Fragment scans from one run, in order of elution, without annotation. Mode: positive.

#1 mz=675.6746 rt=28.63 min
|Ion m/z|int (%)|
|:-:|:-:|
|591.4869|9|
|422.8846|11|
|421.6925|8|
|371.3572|20|
|370.3556|36|
|369.3491|19|
|352.3831|11|
|307.9969|8|
|307.2507|47|
|306.2478|100|
|305.2442|78|
|249.1779|10|
|244.9737|10|
|161.1337|14|

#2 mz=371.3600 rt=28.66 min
|Ion m/z|int (%)|
|:-:|:-:|
|288.2726|39|
|274.2591|48|
|261.2534|33|
|260.2580|58|
|259.2140|47|
|258.2158|55|
|245.2149|40|
|244.1832|100|
|243.1555|36|
|230.1573|34|
|216.1664|44|
|204.1977|35|
|190.1696|32|
|176.0831|30|
|163.1221|30|
|162.0925|38|
|161.1088|39|
|149.0564|34|
|148.0775|34|
|147.0376|31|
|136.0474|33|
|135.0497|36|

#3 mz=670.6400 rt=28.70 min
|Ion m/z|int (%)|
|:-:|:-:|
|653.6163|6|
|652.5205|6|
|624.4079|4|
|578.0931|2|
|511.3585|3|
|458.7445|3|
|457.3290|3|
|441.5211|2|
|381.4263|2|
|371.3594|10|
|370.3897|20|
|369.4563|11|
|356.7450|2|
|315.2615|3|
|310.1697|2|
|303.1503|100|
|302.2269|2|
|283.2553|3|
|260.1756|2|
|234.9961|2|
|234.1155|2|
|187.0301|2|

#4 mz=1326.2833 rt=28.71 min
|Ion m/z|int (%)|
|:-:|:-:|
|1312.1003|44|
|1311.0183|25|
|1309.3955|68|
|1308.7761|54|
|1297.0499|100|
|1289.1519|66|
|1284.5566|21|
|1278.8081|91|
|1267.7872|57|
|1266.8070|32|
|1263.3943|27|
|1220.1155|74|
|380.2326|47|
|305.2389|42|

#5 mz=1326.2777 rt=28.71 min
|Ion m/z|int (%)|
|:-:|:-:|
|1324.4746|22|
|1313.8175|39|
|1310.5728|100|
|1308.3854|27|
|1307.1102|17|
|1296.0193|57|
|1279.9082|16|
|1277.5629|59|
|1267.7924|51|
|1266.7339|56|
|1090.7216|18|
|1074.6399|12|
|1026.0884|32|

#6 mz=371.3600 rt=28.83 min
|Ion m/z|int (%)|
|:-:|:-:|
|289.2095|56|
|288.3436|50|
|275.3344|47|
|274.2104|48|
|261.1819|51|
|260.2202|62|
|259.1980|74|
|258.2225|54|
|245.1554|81|
|244.1581|100|
|234.1844|54|
|216.1409|50|
|205.1302|58|
|204.1263|53|
|176.1104|55|
|163.1465|57|
|162.0464|70|
|161.0854|60|
|149.0750|50|
|148.0194|47|
|136.0257|60|
|135.0176|60|

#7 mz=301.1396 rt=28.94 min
|Ion m/z|int (%)|
|:-:|:-:|
|284.3531|28|
|283.1678|79|
|255.2607|31|
|245.2252|74|
|242.0595|35|
|241.2429|12|
|228.1273|41|
|227.1814|13|
|217.0966|78|
|215.2732|17|
|207.2324|17|
|205.2256|100|
|203.1199|80|
|202.1839|21|
|193.2355|10|
|189.0998|92|
|177.2260|29|
|173.2009|42|
|161.0509|50|
|134.9489|45|
|109.1019|15|
|80.9397|45|

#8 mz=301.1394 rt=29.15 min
|Ion m/z|int (%)|
|:-:|:-:|
|283.2903|70|
|282.1287|9|
|268.9186|50|
|259.1001|33|
|255.1159|26|
|245.1448|100|
|244.1819|7|
|242.9269|36|
|241.1645|36|
|240.1930|78|
|217.1211|31|
|215.0959|8|
|193.9194|13|
|187.0284|19|
|179.0663|7|
|161.1786|53|
|147.0917|17|
|137.0767|28|
|135.0319|18|
|111.0296|9|

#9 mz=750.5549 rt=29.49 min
|Ion m/z|int (%)|
|:-:|:-:|
|741.6403|2|
|732.7664|10|
|731.8490|5|
|714.6862|4|
|707.4619|3|
|693.3196|3|
|692.4975|3|
|691.6028|5|
|690.6282|4|
|663.4891|100|
|626.6091|42|
|613.0173|2|
|610.5048|2|
|609.2198|3|
|607.3948|7|
|538.5142|2|
|390.2733|6|
|382.2372|3|
|381.3667|4|
|361.3365|2|
|321.3555|5|
|303.3526|6|

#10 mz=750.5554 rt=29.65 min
|Ion m/z|int (%)|
|:-:|:-:|
|733.4704|4|
|732.5155|9|
|714.7306|2|
|692.4835|14|
|691.2418|2|
|672.9194|2|
|667.9398|5|
|665.0647|6|
|663.3777|100|
|627.6002|2|
|626.6590|26|
|615.7570|3|
|607.4289|10|
|606.7842|3|
|605.5435|3|
|579.4127|3|
|421.4030|2|
|390.2958|5|
|364.2259|3|
|319.2870|4|
|304.3082|20|
|303.2022|51|

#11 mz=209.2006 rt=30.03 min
|Ion m/z|int (%)|
|:-:|:-:|
|192.0922|1|
|191.0654|67|
|186.1447|1|
|182.1546|42|
|179.1408|1|
|167.8149|5|
|166.9324|59|
|153.0971|10|
|152.1450|3|
|148.9503|100|
|140.0513|2|
|139.0139|56|
|123.9813|2|
|100.0643|16|
|97.0852|2|
|83.0771|2|
|59.0389|1|

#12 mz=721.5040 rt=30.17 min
|Ion m/z|int (%)|
|:-:|:-:|
|704.4743|31|
|703.6138|59|
|702.7130|22|
|693.8271|22|
|686.0117|31|
|683.5850|34|
|678.7945|36|
|676.9328|31|
|664.3492|33|
|662.6971|30|
|659.3821|18|
|637.2023|35|
|636.2579|100|
|634.6166|16|
|625.6966|23|
|608.7841|18|
|604.7468|54|
|598.2662|17|
|597.3634|64|
|580.2040|29|
|353.2385|24|
|352.3823|19|

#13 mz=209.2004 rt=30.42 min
|Ion m/z|int (%)|
|:-:|:-:|
|191.0775|97|
|182.0894|38|
|173.1563|1|
|168.0202|5|
|167.0242|42|
|164.0042|1|
|153.9821|1|
|153.0730|9|
|152.1956|4|
|149.9401|2|
|148.9661|100|
|139.0965|61|
|134.9680|3|
|109.1023|1|
|100.0794|11|

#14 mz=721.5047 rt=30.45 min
|Ion m/z|int (%)|
|:-:|:-:|
|704.6349|86|
|703.6490|51|
|702.4112|16|
|684.9279|19|
|663.4409|76|
|661.6583|100|
|639.8010|27|
|639.0350|15|
|637.1854|17|
|636.4244|70|
|618.8451|23|
|604.8444|27|
|601.7505|32|
|598.3502|20|
|597.5318|61|
|595.4245|41|
|586.3605|17|
|581.5456|17|
|469.3486|23|
|397.3409|68|
|353.3364|22|
|341.8426|16|

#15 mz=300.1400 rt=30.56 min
|Ion m/z|int (%)|
|:-:|:-:|
|283.2567|54|
|282.1205|9|
|258.2884|12|
|245.0765|16|
|240.2343|100|
|162.1796|8|
|128.1120|18|
|110.1022|9|

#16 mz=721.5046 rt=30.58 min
|Ion m/z|int (%)|
|:-:|:-:|
|703.5870|50|
|702.6304|57|
|663.2568|61|
|662.3124|32|
|661.3920|33|
|638.9305|27|
|636.5500|100|
|635.9078|34|
|623.4625|29|
|607.8140|21|
|605.7061|24|
|603.0787|24|
|597.4409|91|
|595.3317|38|
|593.4318|21|
|578.9281|21|
|509.3741|21|
|397.2097|37|
|387.2995|23|
|289.3380|31|
|275.2711|19|
|170.1195|20|

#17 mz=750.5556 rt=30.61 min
|Ion m/z|int (%)|
|:-:|:-:|
|734.3425|3|
|733.5829|4|
|732.7259|4|
|714.4728|3|
|705.3909|3|
|704.5096|4|
|693.5420|3|
|692.4928|15|
|691.7596|6|
|690.2294|2|
|666.0735|2|
|665.0580|7|
|663.3695|100|
|652.7120|3|
|634.9161|2|
|626.4323|20|
|607.4293|11|
|605.3616|2|
|586.3961|3|
|379.3600|2|
|361.3109|8|
|292.3028|3|

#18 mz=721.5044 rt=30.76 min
|Ion m/z|int (%)|
|:-:|:-:|
|704.5668|37|
|703.5685|76|
|702.5317|62|
|693.3536|25|
|685.8075|38|
|683.6224|18|
|663.4935|63|
|662.5355|28|
|639.2460|53|
|636.2134|44|
|604.8420|24|
|602.9712|20|
|597.5816|45|
|595.3141|100|
|594.3760|52|
|541.2352|21|
|535.0686|42|
|528.1142|19|
|481.0181|20|
|397.3630|84|
|377.3607|28|
|338.1747|19|

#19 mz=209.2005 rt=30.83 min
|Ion m/z|int (%)|
|:-:|:-:|
|191.1755|50|
|182.1409|39|
|181.1675|2|
|173.1362|2|
|167.9920|3|
|167.1302|40|
|153.1298|6|
|152.1874|3|
|151.0347|1|
|148.9721|100|
|139.1615|51|
|122.1657|1|

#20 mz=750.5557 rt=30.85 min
|Ion m/z|int (%)|
|:-:|:-:|
|733.5190|4|
|732.7894|11|
|720.3690|2|
|715.6929|5|
|714.0935|4|
|708.3795|5|
|707.5038|3|
|692.9323|6|
|692.2484|18|
|690.9916|7|
|665.3876|2|
|664.7347|3|
|663.3661|100|
|634.5969|3|
|626.6002|26|
|621.1826|2|
|610.6943|4|
|607.3955|8|
|572.5563|2|
|414.2880|3|
|361.1427|6|
|323.1654|4|

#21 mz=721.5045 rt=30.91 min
|Ion m/z|int (%)|
|:-:|:-:|
|704.5646|30|
|703.6252|100|
|702.4666|42|
|687.5317|18|
|683.2370|16|
|680.7425|14|
|675.5354|24|
|664.1176|70|
|663.4416|47|
|662.7366|33|
|661.3986|45|
|645.3662|19|
|637.1400|18|
|636.3766|94|
|598.4656|21|
|597.4405|89|
|595.3411|33|
|580.5717|21|
|476.5273|19|
|397.2747|25|
|352.1457|22|
|183.8049|18|

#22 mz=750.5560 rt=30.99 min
|Ion m/z|int (%)|
|:-:|:-:|
|733.7191|8|
|732.5382|14|
|708.8442|3|
|706.9691|10|
|705.8711|5|
|702.9437|3|
|693.4626|3|
|692.4352|22|
|691.6685|6|
|690.4246|5|
|689.4861|4|
|666.0238|3|
|664.8602|4|
|663.4009|100|
|634.0126|3|
|626.4848|17|
|607.4631|15|
|577.7833|3|
|476.4011|3|
|457.3507|3|
|440.4307|3|
|390.2922|6|

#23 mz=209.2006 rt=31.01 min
|Ion m/z|int (%)|
|:-:|:-:|
|191.9588|4|
|190.9699|46|
|189.9045|3|
|182.1660|31|
|179.1046|1|
|168.0621|2|
|166.9094|54|
|163.0958|1|
|153.1620|3|
|152.1533|4|
|148.9281|100|
|139.0436|26|
|124.1659|1|
|121.0447|2|
|110.0572|1|
|100.1331|10|

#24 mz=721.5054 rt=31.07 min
|Ion m/z|int (%)|
|:-:|:-:|
|712.5042|20|
|704.2154|14|
|703.3227|100|
|692.4523|15|
|663.9155|16|
|663.2615|56|
|660.8581|48|
|636.2934|43|
|633.5660|16|
|623.2935|17|
|606.0402|13|
|604.5974|19|
|603.0710|15|
|597.3693|30|
|595.3220|30|
|587.5038|20|
|485.9481|12|
|469.5004|21|
|468.4304|17|
|442.3625|12|
|397.3003|21|
|353.2175|15|

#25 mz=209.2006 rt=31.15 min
|Ion m/z|int (%)|
|:-:|:-:|
|206.2605|2|
|199.0127|1|
|192.1424|3|
|190.9386|51|
|182.1552|42|
|168.1972|3|
|167.0645|42|
|166.1847|3|
|153.1180|3|
|149.8457|1|
|148.9601|100|
|140.1651|4|
|139.0538|36|
|136.0955|1|
|135.0593|2|
|124.1335|1|
|122.0015|1|
|121.0931|1|
|86.0941|2|

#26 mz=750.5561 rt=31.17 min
|Ion m/z|int (%)|
|:-:|:-:|
|733.6978|8|
|732.8875|13|
|731.9266|8|
|715.6064|4|
|714.3823|6|
|706.4759|7|
|705.3290|4|
|692.4327|25|
|691.0185|3|
|667.5334|3|
|665.0850|4|
|664.4671|5|
|663.3062|100|
|634.6630|6|
|626.4474|18|
|625.5383|4|
|615.2278|3|
|607.2512|6|
|567.2397|5|
|401.2775|3|
|328.1742|4|
|303.9262|5|

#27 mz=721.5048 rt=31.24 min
|Ion m/z|int (%)|
|:-:|:-:|
|705.4326|21|
|704.7430|42|
|703.6169|71|
|703.0097|49|
|664.0350|23|
|662.9696|100|
|661.4193|49|
|660.1122|25|
|643.5676|22|
|639.5055|19|
|637.0057|69|
|636.2235|82|
|625.9490|30|
|605.4464|47|
|601.8536|22|
|597.5734|72|
|595.4366|34|
|579.3149|25|
|497.3720|39|
|469.0403|22|
|465.5312|22|
|397.2719|73|

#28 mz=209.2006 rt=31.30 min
|Ion m/z|int (%)|
|:-:|:-:|
|192.1712|2|
|190.9972|59|
|182.1632|29|
|167.9592|4|
|167.0049|43|
|153.1484|6|
|152.1917|4|
|149.0003|100|
|139.1745|35|
|100.1308|8|

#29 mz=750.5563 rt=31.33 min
|Ion m/z|int (%)|
|:-:|:-:|
|733.9794|7|
|732.5681|6|
|715.4244|2|
|714.6979|4|
|708.3593|3|
|705.6061|4|
|693.1874|3|
|692.2655|19|
|690.4001|3|
|679.0212|3|
|674.4042|3|
|665.5506|9|
|663.2987|100|
|626.5658|29|
|609.5374|3|
|607.2484|10|
|554.3564|2|
|494.8163|2|
|477.2664|3|
|419.2736|4|
|361.1742|6|
|328.0079|2|

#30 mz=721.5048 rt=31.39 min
|Ion m/z|int (%)|
|:-:|:-:|
|703.7359|20|
|703.1351|53|
|685.4507|13|
|676.2245|19|
|675.4144|19|
|662.1091|41|
|661.1064|100|
|639.9166|18|
|639.0198|22|
|636.3898|69|
|622.8452|13|
|604.0689|24|
|598.0673|66|
|595.4063|25|
|590.3572|33|
|584.8647|14|
|579.0753|13|
|572.0577|13|
|507.1718|15|
|441.2814|21|
|397.2814|15|
|387.3345|17|

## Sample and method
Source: Homo sapiens
Instrument: LTQ Velos ETD
Study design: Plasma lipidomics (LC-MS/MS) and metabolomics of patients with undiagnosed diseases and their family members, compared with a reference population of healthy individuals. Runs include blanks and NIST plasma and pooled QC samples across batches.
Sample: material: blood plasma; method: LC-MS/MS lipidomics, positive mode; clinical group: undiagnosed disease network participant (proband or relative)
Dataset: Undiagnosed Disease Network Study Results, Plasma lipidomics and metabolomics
